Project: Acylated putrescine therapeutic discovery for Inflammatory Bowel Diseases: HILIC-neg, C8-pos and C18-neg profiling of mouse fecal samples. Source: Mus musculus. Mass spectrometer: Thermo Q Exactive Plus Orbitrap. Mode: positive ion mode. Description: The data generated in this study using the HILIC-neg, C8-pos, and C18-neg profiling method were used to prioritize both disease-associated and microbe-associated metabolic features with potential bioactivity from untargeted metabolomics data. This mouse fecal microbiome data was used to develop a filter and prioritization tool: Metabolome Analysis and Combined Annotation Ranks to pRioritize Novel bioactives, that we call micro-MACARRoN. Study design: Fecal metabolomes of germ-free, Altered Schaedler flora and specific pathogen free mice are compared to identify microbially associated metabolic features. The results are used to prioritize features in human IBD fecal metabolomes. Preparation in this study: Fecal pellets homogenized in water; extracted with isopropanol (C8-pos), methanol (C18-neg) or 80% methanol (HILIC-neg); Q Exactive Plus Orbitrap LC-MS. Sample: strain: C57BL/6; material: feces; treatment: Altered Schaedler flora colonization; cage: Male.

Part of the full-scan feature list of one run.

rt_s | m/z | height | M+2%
322 | 655.488 | 1.1e6 | -
322 | 753.616 | 1.1e6 | 13
322 | 649.471 | 1.0e6 | 12
322 | 716.549 | 1.0e6 | -
322 | 336.287 | 8.7e5 | -
322 | 714.514 | 7.4e5 | -
322 | 389.305 | 6.2e5 | -
322 | 486.295 | 3.5e5 | -
322 | 1055.810 | 3.3e5 | -
322 | 729.606 | 2.3e5 | -
322 | 405.278 | 9.2e5 | -
322 | 568.389 | 2.6e5 | -
322 | 843.561 | 2.6e5 | -
323 | 419.293 | 2.8e5 | -
323 | 457.240 | 2.6e5 | -
323 | 393.278 | 1.2e6 | -
323 | 942.718 | 3.5e5 | -
323 | 614.447 | 3.1e5 | -
324 | 943.715 | 1.4e6 | 18
324 | 378.266 | 8.8e5 | -
324 | 351.229 | 6.5e5 | -
324 | 349.212 | 5.6e5 | -
324 | 337.167 | 4.6e5 | -
324 | 337.205 | 3.8e5 | -
324 | 270.279 | 3.8e5 | -
324 | 471.256 | 2.4e5 | -
324 | 480.405 | 1.1e6 | -
324 | 379.215 | 1.1e6 | -
324 | 387.182 | 9.1e5 | -
324 | 917.622 | 7.8e5 | 21
324 | 923.638 | 6.1e5 | -
324 | 378.232 | 4.2e5 | -
324 | 401.198 | 3.9e5 | -
324 | 628.437 | 3.0e5 | -
324 | 351.220 | 2.7e5 | -
324 | 406.281 | 2.7e5 | -
324 | 683.387 | 2.7e5 | -
324 | 645.416 | 2.4e5 | -
324 | 537.700 | 3.4e5 | -
324 | 739.534 | 2.9e5 | -
324 | 263.237 | 2.9e5 | -
324 | 365.200 | 2.9e5 | -
324 | 450.298 | 8.4e5 | -
324 | 355.284 | 2.5e5 | -
324 | 329.247 | 2.5e5 | -
325 | 257.267 | 5.4e5 | -
325 | 924.642 | 3.9e5 | -
325 | 689.403 | 3.4e5 | -
325 | 639.389 | 2.5e5 | -
325 | 432.383 | 6.1e5 | -
325 | 486.364 | 5.8e5 | -
325 | 323.258 | 3.0e5 | -
325 | 336.326 | 1.3e6 | -
325 | 627.434 | 6.2e5 | -
325 | 548.359 | 5.0e5 | -
325 | 423.326 | 3.6e5 | -
325 | 543.062 | 2.4e5 | -
325 | 457.331 | 4.5e5 | -
325 | 421.306 | 2.8e5 | -
325 | 597.520 | 2.7e5 | -
326 | 326.305 | 8.4e5 | -
326 | 479.313 | 3.0e5 | -
326 | 761.549 | 2.9e5 | -
326 | 497.431 | 2.7e5 | -
326 | 443.351 | 2.4e5 | -
326 | 740.038 | 2.4e5 | -
326 | 513.712 | 2.3e5 | -
326 | 247.133 | 3.1e5 | -
326 | 361.271 | 5.3e5 | -
326 | 459.347 | 3.7e5 | -
326 | 393.199 | 3.2e5 | -
326 | 356.315 | 3.0e5 | -
327 | 558.385 | 3.7e5 | -
327 | 309.276 | 3.3e5 | -
327 | 305.247 | 1.3e6 | -
327 | 504.306 | 1.1e6 | -
327 | 308.295 | 5.9e5 | -
327 | 394.295 | 3.6e5 | -
327 | 526.289 | 3.5e5 | -
328 | 273.257 | 7.9e5 | -
328 | 438.298 | 4.0e5 | -
328 | 558.051 | 3.4e5 | -
328 | 394.331 | 4.3e5 | -
328 | 290.284 | 3.2e5 | -
328 | 342.300 | 5.2e5 | -
328 | 300.289 | 2.4e5 | -
329 | 566.349 | 1.0e6 | -
329 | 385.235 | 8.3e5 | -
329 | 395.256 | 4.7e5 | -
329 | 313.250 | 3.2e5 | -
329 | 455.169 | 2.3e5 | -
329 | 572.726 | 2.9e5 | -
329 | 567.352 | 3.4e5 | -
330 | 537.718 | 3.0e5 | -
330 | 523.377 | 2.8e5 | -
330 | 452.313 | 2.8e5 | -
330 | 604.385 | 2.7e5 | -
330 | 775.546 | 2.5e5 | -
331 | 449.154 | 3.9e5 | -
331 | 362.303 | 5.9e5 | -
331 | 523.043 | 3.5e5 | -
331 | 771.646 | 1.0e6 | 17
331 | 296.220 | 6.2e5 | -
331 | 753.534 | 4.8e5 | -
331 | 731.521 | 4.6e5 | -
331 | 368.316 | 4.2e5 | -
331 | 221.175 | 3.2e5 | -
331 | 459.416 | 3.0e5 | -
331 | 587.402 | 2.7e5 | -
332 | 243.195 | 7.9e5 | -
332 | 406.293 | 4.7e5 | -
332 | 508.367 | 3.3e5 | -
332 | 493.692 | 2.9e5 | -
332 | 573.061 | 2.8e5 | -
332 | 270.279 | 2.3e5 | -
332 | 607.458 | 2.8e5 | -
332 | 458.399 | 6.7e5 | -
332 | 709.508 | 5.5e5 | -
332 | 739.501 | 1.1e6 | 15
332 | 752.601 | 2.9e5 | -
333 | 687.495 | 4.6e5 | -
333 | 253.252 | 3.6e5 | -
333 | 383.256 | 9.0e5 | -
333 | 697.559 | 8.2e5 | 14
333 | 711.575 | 7.6e5 | 14
333 | 580.364 | 9.8e5 | 6
333 | 356.279 | 3.8e5 | -
334 | 249.185 | 4.2e5 | -
334 | 402.338 | 3.4e5 | -
334 | 665.481 | 3.2e5 | -
334 | 494.421 | 3.1e5 | -
334 | 376.342 | 8.6e5 | -
334 | 463.378 | 2.3e5 | -
335 | 665.983 | 2.3e5 | -
335 | 393.278 | 5.9e5 | -
335 | 761.482 | 4.4e5 | -
335 | 557.047 | 2.3e5 | -
335 | 307.261 | 8.5e5 | -
335 | 325.211 | 4.5e5 | -
335 | 421.254 | 4.1e5 | -
335 | 435.269 | 3.5e5 | -
336 | 412.379 | 4.0e5 | -
336 | 572.369 | 3.3e5 | -
336 | 356.219 | 2.3e5 | -
336 | 446.371 | 7.6e5 | -
336 | 404.316 | 7.4e5 | -
336 | 377.197 | 5.4e5 | -
336 | 341.200 | 5.2e5 | -
336 | 574.420 | 3.8e5 | -
336 | 851.639 | 3.1e5 | -
337 | 374.307 | 5.9e5 | -
337 | 379.263 | 6.3e5 | -
337 | 845.622 | 3.6e5 | -
337 | 635.387 | 3.5e5 | -
337 | 295.194 | 1.4e6 | -
337 | 355.216 | 1.1e6 | -
337 | 573.417 | 1.1e6 | -
337 | 327.221 | 8.6e5 | -
337 | 278.245 | 5.1e5 | -
337 | 641.404 | 4.7e5 | -
337 | 313.205 | 3.8e5 | -
337 | 354.232 | 3.2e5 | -
337 | 369.199 | 2.7e5 | -
337 | 324.290 | 1.0e6 | -
337 | 329.245 | 7.1e5 | -
337 | 490.374 | 3.1e5 | -
337 | 350.305 | 3.0e5 | -
338 | 328.321 | 7.5e5 | -
338 | 513.274 | 6.0e5 | -
338 | 351.227 | 5.0e5 | -
338 | 577.398 | 3.4e5 | -
339 | 522.335 | 2.8e5 | -
339 | 256.227 | 7.9e5 | -
339 | 475.297 | 2.7e5 | -
339 | 445.383 | 8.6e5 | -
339 | 377.268 | 8.5e5 | -
339 | 258.206 | 5.6e5 | -
339 | 419.352 | 4.8e5 | -
339 | 492.324 | 3.8e5 | -
339 | 431.169 | 3.1e5 | -
339 | 243.195 | 7.6e5 | -
339 | 450.394 | 3.4e5 | -
339 | 227.164 | 3.3e5 | -
339 | 577.733 | 3.2e5 | -
339 | 272.222 | 3.0e5 | -
340 | 259.190 | 4.1e5 | -
340 | 571.722 | 2.5e5 | -
340 | 340.321 | 2.4e5 | -
340 | 793.628 | 1.1e6 | 13
340 | 362.303 | 7.7e5 | -
340 | 315.289 | 6.7e5 | -
340 | 221.175 | 5.8e5 | -
340 | 227.183 | 5.0e5 | -
340 | 459.416 | 3.1e5 | -
340 | 592.408 | 2.9e5 | -
340 | 222.183 | 2.4e5 | -
340 | 326.305 | 1.4e6 | -
340 | 334.332 | 7.5e5 | -
340 | 294.168 | 2.9e5 | -
340 | 571.741 | 2.6e5 | -
